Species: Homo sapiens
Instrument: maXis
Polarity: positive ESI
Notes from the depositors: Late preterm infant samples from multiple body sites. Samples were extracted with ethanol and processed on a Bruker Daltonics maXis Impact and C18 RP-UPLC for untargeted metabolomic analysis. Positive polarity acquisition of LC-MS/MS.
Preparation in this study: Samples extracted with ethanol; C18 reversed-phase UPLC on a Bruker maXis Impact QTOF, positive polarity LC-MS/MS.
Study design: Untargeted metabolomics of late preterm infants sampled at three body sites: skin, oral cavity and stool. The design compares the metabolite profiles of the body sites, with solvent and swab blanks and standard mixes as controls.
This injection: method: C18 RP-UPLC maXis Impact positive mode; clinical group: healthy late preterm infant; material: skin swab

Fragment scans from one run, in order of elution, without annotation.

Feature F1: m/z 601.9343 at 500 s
179.071 28%
259.040 37%
315.103 100%
316.108 16%
365.141 10%
427.194 8%
471.184 23%
472.189 7%
499.252 34%
501.267 10%
527.248 44%
528.255 8%
545.260 49%
546.265 11%

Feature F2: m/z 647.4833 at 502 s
337.020 1%
337.111 100%
338.113 11%
645.370 2%
645.418 2%
647.483 72%

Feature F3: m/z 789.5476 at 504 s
309.282 2%
337.113 1%
445.245 2%
475.320 1%
551.327 4%
552.338 2%
786.524 1%
787.521 2%
789.550 100%

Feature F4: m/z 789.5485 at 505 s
337.111 8%
445.244 4%
477.367 3%
551.330 3%
787.456 5%
787.526 3%
789.552 100%

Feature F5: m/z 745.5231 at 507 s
337.115 3%
365.143 2%
664.051 2%
743.474 2%
743.519 3%
745.522 100%

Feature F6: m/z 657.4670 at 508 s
309.288 2%
337.112 2%
338.118 1%
611.415 2%
654.473 1%
655.413 1%
657.467 100%

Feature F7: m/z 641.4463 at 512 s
117.094 1%
325.162 1%
325.204 9%
326.209 2%
337.111 10%
338.114 1%
505.339 1%
638.434 2%
638.940 1%
639.379 2%
639.457 1%
639.898 1%
641.447 100%

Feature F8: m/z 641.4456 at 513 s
117.093 1%
283.263 1%
297.287 1%
325.206 7%
326.206 1%
337.111 4%
338.112 1%
389.254 1%
447.305 1%
505.353 1%
638.439 1%
639.396 2%
639.905 1%
641.446 100%

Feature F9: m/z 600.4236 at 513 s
115.077 11%
261.116 8%
365.143 20%
369.230 4%
471.185 4%
527.252 4%
574.396 9%
597.402 100%
597.903 69%
598.405 34%
598.896 11%

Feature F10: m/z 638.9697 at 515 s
117.091 14%
157.128 12%
233.181 13%
309.287 26%
325.204 99%
326.204 24%
337.113 100%
338.118 21%
389.262 28%
447.302 18%
506.356 14%
619.412 16%
635.416 19%
637.379 15%

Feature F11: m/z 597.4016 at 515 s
97.066 4%
115.077 4%
337.112 3%
574.398 5%
574.896 5%
595.331 4%
595.401 6%
597.401 100%

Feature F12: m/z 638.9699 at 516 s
115.077 11%
175.137 11%
325.204 100%
326.216 12%
337.110 84%
389.256 16%
429.293 9%
447.304 22%
505.342 15%
621.429 11%

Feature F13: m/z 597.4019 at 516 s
87.047 3%
574.394 9%
574.898 6%
595.370 5%
595.437 3%
597.402 100%

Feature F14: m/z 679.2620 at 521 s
337.111 46%
338.115 11%
339.120 1%
365.142 100%
366.145 20%
367.144 3%
676.444 1%
677.453 6%

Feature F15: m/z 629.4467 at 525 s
115.077 18%
173.124 4%
311.186 5%
387.249 6%
445.281 4%
503.329 4%
504.330 4%
603.418 4%
603.923 3%
619.410 4%
626.420 100%
626.923 81%
627.423 43%
627.923 14%

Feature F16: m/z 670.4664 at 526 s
117.090 1%
175.135 1%
233.182 1%
255.165 1%
325.202 1%
365.144 2%
389.258 2%
447.303 2%
505.336 1%
563.393 1%
667.420 2%
667.510 1%
670.466 100%

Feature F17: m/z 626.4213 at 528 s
394.980 2%
415.977 1%
457.000 2%
477.006 2%
477.997 3%
478.998 3%
541.019 10%
542.021 2%
559.025 3%
622.040 3%
623.043 100%
623.393 1%
624.044 30%
626.420 19%

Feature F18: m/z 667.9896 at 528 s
115.073 53%
117.096 61%
157.111 41%
186.131 63%
233.181 41%
325.204 77%
365.139 94%
389.255 66%
390.265 55%
447.300 100%
448.289 42%
505.345 62%
563.391 41%
621.432 54%

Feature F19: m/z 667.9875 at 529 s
115.078 65%
117.096 59%
175.138 59%
186.130 43%
233.180 56%
325.204 88%
331.214 42%
337.110 44%
365.140 100%
389.260 93%
447.297 61%
505.347 58%
664.475 59%
665.433 48%

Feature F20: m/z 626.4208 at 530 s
456.001 1%
456.998 2%
477.001 1%
477.995 2%
478.995 3%
540.014 2%
541.016 9%
542.015 2%
559.028 2%
560.031 1%
622.037 4%
623.042 100%
624.045 27%
626.421 16%

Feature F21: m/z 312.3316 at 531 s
88.077 11%
105.033 14%
149.063 41%
150.066 3%
312.332 100%

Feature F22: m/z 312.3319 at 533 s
88.078 7%
105.036 34%
135.081 5%
149.062 100%
312.334 75%

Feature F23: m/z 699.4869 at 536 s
99.084 1%
117.093 3%
157.125 1%
175.138 2%
186.125 1%
313.209 2%
337.108 2%
389.261 1%
447.299 1%
459.328 1%
563.388 1%
679.473 1%
697.471 1%
699.487 100%

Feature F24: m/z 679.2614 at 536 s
79.064 2%
108.087 2%
117.094 9%
157.123 4%
175.134 4%
233.177 3%
243.102 2%
337.109 47%
338.114 10%
365.142 100%
366.146 23%
367.143 2%
676.446 3%
677.435 2%

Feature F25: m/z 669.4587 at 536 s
325.204 5%
365.143 16%
366.141 3%
667.412 13%
669.457 100%

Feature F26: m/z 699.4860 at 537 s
117.093 2%
331.218 1%
337.107 1%
389.257 1%
447.298 1%
505.336 1%
506.343 1%
563.385 1%
621.427 1%
680.466 1%
697.473 1%
699.486 100%

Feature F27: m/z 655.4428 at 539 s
115.077 3%
117.091 2%
337.111 31%
338.113 29%
339.115 7%
389.257 1%
503.322 2%
603.418 1%
632.431 4%
632.940 5%
652.412 4%
653.448 2%
655.441 100%

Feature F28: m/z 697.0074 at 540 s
117.094 100%
157.106 76%
175.136 46%
186.126 52%
233.175 42%
337.103 41%
389.258 78%
447.303 96%
448.305 58%
505.347 56%
563.391 52%
621.431 44%
679.464 44%
695.479 50%

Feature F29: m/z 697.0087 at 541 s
117.091 37%
157.109 50%
175.136 38%
186.124 54%
331.215 38%
384.331 37%
389.258 81%
447.302 100%
505.345 53%
563.385 36%
621.441 44%
679.468 35%
693.466 28%
695.461 25%

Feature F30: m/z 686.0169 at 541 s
115.077 65%
117.093 77%
157.108 29%
175.135 49%
233.178 26%
313.204 29%
331.214 41%
371.244 25%
389.256 77%
447.300 100%
505.342 74%
563.384 42%
621.429 42%
679.470 58%

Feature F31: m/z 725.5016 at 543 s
115.072 3%
117.095 8%
313.205 3%
337.107 4%
389.259 6%
447.308 6%
496.339 4%
593.344 3%
679.468 6%
723.416 6%
723.610 100%
725.505 69%

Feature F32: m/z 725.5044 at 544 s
115.076 7%
117.093 9%
175.132 6%
331.204 4%
389.254 5%
447.307 4%
467.821 4%
496.333 4%
621.425 5%
679.471 5%
723.398 4%
723.434 5%
723.612 68%
725.503 100%

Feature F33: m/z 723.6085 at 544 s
117.095 9%
175.134 9%
467.822 9%
496.331 14%
496.834 13%
720.975 10%
721.486 10%
723.611 100%

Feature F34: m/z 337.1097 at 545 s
204.893 6%
298.314 21%
299.310 6%
335.190 5%
337.111 100%

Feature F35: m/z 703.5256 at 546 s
117.092 10%
355.306 10%
365.141 36%
384.332 72%
385.334 17%
401.360 35%
402.363 11%
665.607 24%
666.614 10%
699.488 8%
699.986 100%
700.490 63%
700.993 19%
701.493 11%

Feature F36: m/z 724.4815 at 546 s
117.092 12%
177.113 7%
186.128 7%
261.139 6%
409.281 10%
496.327 9%
505.352 8%
593.335 7%
621.422 10%
679.475 10%
722.505 9%
724.478 100%

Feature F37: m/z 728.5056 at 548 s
175.135 1%
186.128 2%
337.112 2%
389.261 2%
447.297 2%
505.330 2%
724.975 6%
725.506 29%
725.838 28%
725.979 2%
726.176 25%
726.512 12%
726.848 5%
728.508 100%

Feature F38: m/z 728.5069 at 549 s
117.094 2%
157.107 1%
175.137 2%
447.298 2%
505.339 1%
724.976 3%
725.505 15%
725.761 1%
725.839 18%
725.989 1%
726.173 11%
726.508 6%
726.843 2%
728.507 100%

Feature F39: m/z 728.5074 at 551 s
117.094 1%
389.260 1%
447.297 2%
505.340 1%
563.379 1%
621.424 1%
679.473 1%
724.981 2%
725.503 9%
725.839 9%
726.172 8%
726.504 3%
726.843 2%
728.506 100%

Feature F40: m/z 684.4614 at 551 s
115.078 3%
337.115 2%
338.112 3%
364.355 3%
365.145 2%
366.142 2%
367.149 4%
381.389 8%
382.394 4%
645.640 8%
646.644 6%
680.953 4%
681.448 6%
684.462 100%

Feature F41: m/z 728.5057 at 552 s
117.092 1%
175.136 1%
389.255 1%
447.299 1%
505.341 1%
563.383 1%
621.426 1%
679.472 1%
725.503 7%
725.842 8%
726.174 6%
726.507 3%
726.846 2%
728.507 100%

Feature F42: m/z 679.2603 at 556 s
101.062 3%
243.099 1%
337.046 2%
337.109 43%
338.115 7%
365.141 100%
366.144 24%
367.146 4%
381.388 2%
645.644 3%
677.425 2%

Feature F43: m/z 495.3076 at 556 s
115.965 6%
133.974 5%
249.069 6%
493.232 6%
495.307 100%

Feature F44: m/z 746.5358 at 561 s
117.093 67%
157.105 31%
157.126 25%
175.135 55%
233.178 43%
313.202 30%
331.214 30%
389.258 71%
447.298 100%
505.341 73%
563.384 51%
621.424 61%
679.471 48%
737.513 36%

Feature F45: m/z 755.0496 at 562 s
115.074 34%
117.091 100%
157.108 46%
157.124 34%
175.136 99%
186.127 59%
233.176 42%
389.254 64%
447.296 97%
505.338 84%
563.380 97%
621.421 80%
679.472 73%
737.511 52%

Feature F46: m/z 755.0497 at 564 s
117.092 63%
157.102 30%
175.137 45%
186.124 42%
215.150 33%
313.203 35%
389.256 84%
447.297 100%
505.342 88%
563.380 64%
621.426 55%
679.470 67%
737.510 33%
738.521 29%

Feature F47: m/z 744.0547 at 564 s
115.078 40%
117.092 57%
157.105 29%
175.135 59%
233.180 26%
313.202 25%
331.215 30%
389.254 100%
447.297 97%
505.340 93%
563.384 68%
621.425 57%
679.469 48%
737.510 34%

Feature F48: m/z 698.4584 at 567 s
384.335 5%
417.247 5%
475.297 4%
675.460 5%
675.946 5%
698.458 100%

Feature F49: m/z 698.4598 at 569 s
87.045 4%
117.089 8%
337.111 6%
384.335 5%
675.450 10%
675.952 5%
698.455 100%

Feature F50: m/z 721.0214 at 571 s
87.046 49%
99.082 39%
108.089 34%
117.093 100%
157.125 39%
175.135 66%
409.269 52%
438.296 53%
438.793 42%
467.311 55%
496.338 47%
525.358 61%
554.879 38%
583.398 35%

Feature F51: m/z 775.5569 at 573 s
117.093 74%
157.105 33%
157.122 27%
175.135 52%
186.126 39%
233.179 32%
331.213 29%
389.254 75%
447.296 100%
505.339 87%
563.380 63%
621.426 57%
679.468 45%
737.508 41%

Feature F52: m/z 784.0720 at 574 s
157.107 55%
175.133 63%
186.126 41%
233.176 39%
389.257 78%
447.295 100%
505.336 77%
563.388 62%
621.429 67%
679.466 43%
725.503 64%
725.835 54%
726.175 51%
737.513 61%

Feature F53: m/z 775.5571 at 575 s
115.076 42%
117.093 76%
157.106 33%
157.122 28%
175.135 54%
186.127 33%
233.176 31%
389.255 85%
447.299 100%
505.339 78%
563.381 73%
621.427 64%
679.468 60%
737.510 40%

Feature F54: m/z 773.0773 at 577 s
115.077 49%
117.092 70%
157.105 35%
157.123 32%
175.134 49%
186.126 34%
389.255 77%
447.297 100%
505.339 86%
563.383 71%
621.424 72%
679.466 50%
737.507 43%
771.523 34%

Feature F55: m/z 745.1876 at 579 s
115.079 4%
117.093 6%
175.137 6%
186.128 3%
380.250 3%
409.266 4%
438.289 3%
467.309 4%
496.335 4%
741.998 5%
742.500 15%
743.006 17%
743.502 6%
745.187 100%

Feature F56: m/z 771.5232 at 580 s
115.077 18%
117.093 13%
157.124 10%
175.135 12%
233.177 8%
389.256 16%
445.280 11%
447.295 19%
505.341 14%
563.381 14%
621.423 15%
679.470 13%
737.503 9%
771.523 100%

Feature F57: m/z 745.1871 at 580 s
87.046 3%
108.086 4%
117.092 9%
175.135 3%
438.280 3%
445.282 3%
447.297 3%
505.341 3%
563.378 3%
737.508 3%
742.493 6%
743.007 7%
743.513 3%
745.185 100%

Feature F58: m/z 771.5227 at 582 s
115.075 5%
117.090 5%
175.135 5%
387.238 5%
389.255 5%
445.285 4%
447.298 9%
503.325 6%
505.344 7%
563.383 6%
621.429 9%
679.467 5%
737.511 5%
771.524 100%

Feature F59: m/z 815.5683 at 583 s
117.093 2%
175.134 1%
186.125 2%
233.175 1%
337.106 1%
389.256 1%
447.291 1%
505.344 1%
563.383 2%
621.426 1%
737.512 1%
738.519 1%
795.546 1%
815.568 100%

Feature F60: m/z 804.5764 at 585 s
117.093 87%
157.123 46%
175.134 70%
186.126 55%
233.177 42%
389.255 93%
447.298 100%
505.339 82%
563.381 79%
621.426 86%
679.467 71%
737.507 53%
745.185 47%
795.553 41%
